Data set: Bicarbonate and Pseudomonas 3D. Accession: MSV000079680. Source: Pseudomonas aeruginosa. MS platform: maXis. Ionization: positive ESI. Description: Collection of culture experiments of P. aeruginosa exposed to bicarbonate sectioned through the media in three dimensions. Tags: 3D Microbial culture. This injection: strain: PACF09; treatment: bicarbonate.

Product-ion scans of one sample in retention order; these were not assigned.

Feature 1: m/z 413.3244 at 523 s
m/z 81.0637   17; 125.0603   19; 135.1202   18; 147.1154   17; 159.1238   20; 213.1108   16; 217.0375   18; 245.1478   19; 264.2546   16; 295.1599   17; 313.3011   19; 351.2141   18; 367.2855   18; 413.3224   100

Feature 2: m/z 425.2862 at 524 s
m/z 84.0764   9; 101.0655   10; 132.0897   10; 137.1286   10; 147.1203   10; 195.9415   9; 204.1165   10; 215.1790   10; 225.0430   10; 280.3017   11; 324.3229   54; 325.3332   16; 326.3063   18; 425.2869   100

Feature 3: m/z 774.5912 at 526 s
m/z 133.0873   29; 142.9956   13; 165.1656   11; 168.0635   12; 177.1104   17; 178.8842   11; 184.0736   100; 195.0053   20; 341.3020   11; 355.3205   12; 547.3379   15; 577.5208   12; 615.5162   12; 714.5468   11

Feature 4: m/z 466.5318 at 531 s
m/z 101.0786   14; 115.0866   14; 188.0729   21; 199.0284   15; 221.1864   13; 228.1281   14; 270.3123   13; 275.1971   15; 279.7897   13; 284.0048   13; 333.1835   16; 395.2657   15; 445.1170   15; 466.5334   100

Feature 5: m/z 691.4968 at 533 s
m/z 164.9355   7; 184.0718   38; 260.1667   6; 268.1853   6; 339.2663   7; 357.2747   6; 363.2357   6; 376.2883   6; 385.2832   6; 435.7057   6; 439.3271   6; 466.1904   6; 514.4021   6; 691.4908   100

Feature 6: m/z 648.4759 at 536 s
m/z 126.0561   16; 129.0531   19; 137.0613   18; 151.0083   16; 231.0860   21; 264.2595   26; 295.3481   19; 307.2233   24; 333.2755   20; 364.7760   18; 369.2581   18; 373.2556   16; 391.2805   29; 648.4749   100

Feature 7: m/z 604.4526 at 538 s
m/z 144.0746   19; 208.9993   19; 227.0520   21; 236.1602   18; 253.1143   23; 261.2556   19; 275.7982   21; 307.2587   20; 327.2029   19; 333.2841   22; 391.3206   19; 419.3174   19; 590.4658   19; 604.4521   100

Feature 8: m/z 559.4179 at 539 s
m/z 123.1186   9; 124.0876   9; 135.0026   9; 149.0605   8; 186.9352   8; 196.1032   8; 199.1659   9; 273.1730   9; 283.0410   8; 355.0657   8; 415.2603   8; 499.3035   12; 517.3333   19; 559.4212   100

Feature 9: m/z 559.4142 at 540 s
m/z 205.1628   9; 297.0820   9; 315.0591   9; 357.0529   9; 369.1352   9; 377.3146   9; 422.5090   11; 494.4737   9; 507.1066   9; 517.3187   10; 518.3498   9; 519.4909   9; 557.4042   10; 559.4138   100

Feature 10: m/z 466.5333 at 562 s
m/z 97.0662   13; 98.9851   12; 184.0829   11; 189.0088   12; 242.2835   16; 254.2495   27; 264.2707   12; 269.2574   14; 345.3249   11; 356.3360   12; 402.3468   15; 422.8770   11; 464.3020   12; 466.5285   100

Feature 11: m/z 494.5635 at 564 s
m/z 125.0982   9; 184.8808   7; 242.2436   9; 254.2472   8; 256.2558   9; 256.7159   12; 270.3069   11; 310.9836   10; 333.8261   8; 349.0386   9; 359.0696   8; 381.0427   7; 384.1999   8; 494.5642   100

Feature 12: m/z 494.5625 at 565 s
m/z 81.0710   11; 89.0622   11; 101.0687   10; 118.1001   11; 150.9741   10; 167.0897   13; 235.1498   10; 242.2437   10; 309.8280   10; 395.8510   13; 480.3138   11; 492.3407   11; 492.5510   13; 494.5559   100

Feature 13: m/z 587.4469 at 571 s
m/z 105.0702   9; 109.0997   11; 219.1277   9; 331.1512   10; 331.1837   10; 347.2805   9; 385.3501   10; 398.2511   9; 425.3623   9; 543.3594   9; 543.4846   10; 547.3981   10; 569.3131   9; 587.4461   100

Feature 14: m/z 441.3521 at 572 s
m/z 109.1205   14; 111.0434   13; 122.0599   13; 125.0849   17; 187.0738   13; 252.0965   13; 261.2615   16; 266.2847   15; 366.3037   13; 429.1917   13; 438.4987   43; 439.3169   17; 439.4967   31; 441.3550   100

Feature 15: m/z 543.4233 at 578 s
m/z 97.1036   11; 110.0736   13; 123.1208   14; 148.0889   9; 163.0978   9; 193.1168   10; 197.1597   10; 199.0510   11; 201.1402   10; 288.2011   9; 345.8265   9; 463.3074   9; 541.5952   9; 543.4233   100

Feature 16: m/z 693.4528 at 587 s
m/z 91.0558   13; 101.0704   12; 133.0852   12; 184.0700   15; 207.1232   14; 225.0814   13; 395.3358   12; 437.2059   22; 505.3416   17; 506.3507   19; 507.3701   12; 549.4875   14; 691.4930   12; 693.4529   100

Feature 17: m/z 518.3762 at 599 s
m/z 124.0954   7; 150.0621   7; 151.0841   7; 249.0582   9; 270.3162   7; 305.1298   23; 306.1289   11; 361.1926   100; 362.1953   31; 417.2526   29; 418.2555   16; 473.3190   22; 474.4234   7; 515.4722   11

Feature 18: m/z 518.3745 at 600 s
m/z 124.0874   11; 270.2005   12; 271.3093   10; 305.1334   32; 306.1295   12; 315.1894   11; 361.1909   100; 362.1898   19; 363.2055   18; 417.2535   67; 418.2625   13; 473.3110   16; 474.3286   21; 516.3840   16

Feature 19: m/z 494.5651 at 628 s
m/z 91.0560   8; 180.1756   8; 254.2755   7; 254.2976   7; 270.3249   7; 273.0182   7; 294.8389   7; 332.3782   7; 382.3704   8; 430.4565   7; 433.1123   7; 442.7963   7; 492.2752   7; 494.5642   100

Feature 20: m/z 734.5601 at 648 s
m/z 107.0886   12; 113.0313   10; 138.1054   14; 184.0738   100; 185.0878   10; 295.1594   10; 314.2196   10; 380.7429   13; 393.1926   24; 434.1465   11; 513.3921   11; 524.8456   11; 596.5599   10; 607.8766   10

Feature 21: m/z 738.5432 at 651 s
m/z 184.0708   58; 185.0692   11; 261.0880   12; 281.1313   12; 294.2115   10; 313.1712   13; 336.1326   11; 386.0606   13; 409.1943   11; 413.3302   10; 735.4736   11; 736.1848   11; 736.5161   15; 738.5432   100

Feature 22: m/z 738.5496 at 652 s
m/z 120.9599   9; 164.0154   7; 184.0710   28; 220.9972   7; 301.0597   10; 339.0726   8; 443.2401   9; 484.2553   9; 491.2781   9; 575.5084   8; 576.4955   8; 601.5408   16; 603.2849   9; 738.5448   100

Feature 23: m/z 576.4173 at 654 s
m/z 81.0691   16; 101.0686   16; 124.0901   28; 308.1031   18; 310.1987   16; 336.1324   15; 363.1700   100; 363.2966   25; 364.1752   27; 419.2281   43; 420.2423   20; 483.2977   17; 574.5081   21; 576.4235   24

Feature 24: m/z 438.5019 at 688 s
m/z 82.9719   17; 87.0958   18; 139.1096   14; 163.1254   14; 166.1145   14; 182.9666   14; 203.1775   14; 219.1451   15; 245.1073   13; 290.1374   14; 317.2540   15; 378.1260   14; 436.3159   21; 438.5008   100

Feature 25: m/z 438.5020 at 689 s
m/z 107.0684   14; 125.0783   16; 149.1333   20; 151.1452   17; 165.1580   18; 185.1121   16; 202.1309   14; 212.2329   17; 269.0101   16; 343.2622   15; 347.2363   17; 360.1819   14; 436.3085   27; 438.5028   100

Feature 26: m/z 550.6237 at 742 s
m/z 101.0706   23; 124.0348   15; 135.0047   14; 151.1465   13; 165.1568   12; 195.1261   13; 209.1586   13; 248.1183   13; 264.2592   13; 352.3157   18; 352.3456   13; 412.7782   14; 428.2671   13; 550.6213   100

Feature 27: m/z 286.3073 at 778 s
m/z 101.1285   19; 107.0620   15; 124.0879   35; 130.0734   17; 139.0979   14; 147.0670   23; 166.0966   21; 174.0522   22; 175.0619   100; 186.0557   46; 188.0696   27; 189.0713   27; 240.2341   21; 241.2347   16

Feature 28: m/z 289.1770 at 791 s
m/z 52.9178   16; 107.0594   23; 124.0872   100; 125.0729   38; 125.0880   40; 130.0646   16; 134.0943   15; 148.0862   65; 161.1339   27; 166.0955   61; 175.0607   19; 193.0988   17; 205.1634   16; 218.0729   16

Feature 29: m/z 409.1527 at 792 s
m/z 184.0729   11; 195.8806   8; 210.0053   11; 212.0069   9; 216.0111   9; 227.0371   11; 228.0160   8; 229.0168   10; 230.0177   21; 268.0618   100; 269.0682   20; 270.0594   45; 271.0602   16; 309.0934   11

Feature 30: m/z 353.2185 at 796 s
m/z 98.9810   15; 107.0647   15; 124.0909   18; 125.0010   15; 148.0877   51; 175.9053   15; 184.0758   15; 213.1091   19; 230.1372   100; 255.1259   19; 264.2672   15; 271.0672   15; 272.1568   16; 351.3275   20

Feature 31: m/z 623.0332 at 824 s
m/z 141.9232   55; 239.0245   57; 272.8970   58; 384.8625   74; 450.2397   55; 501.4029   63; 517.2018   87; 527.6970   59; 533.8748   56; 539.9991   66; 560.2198   62; 576.8458   71; 581.8168   63; 623.0281   100
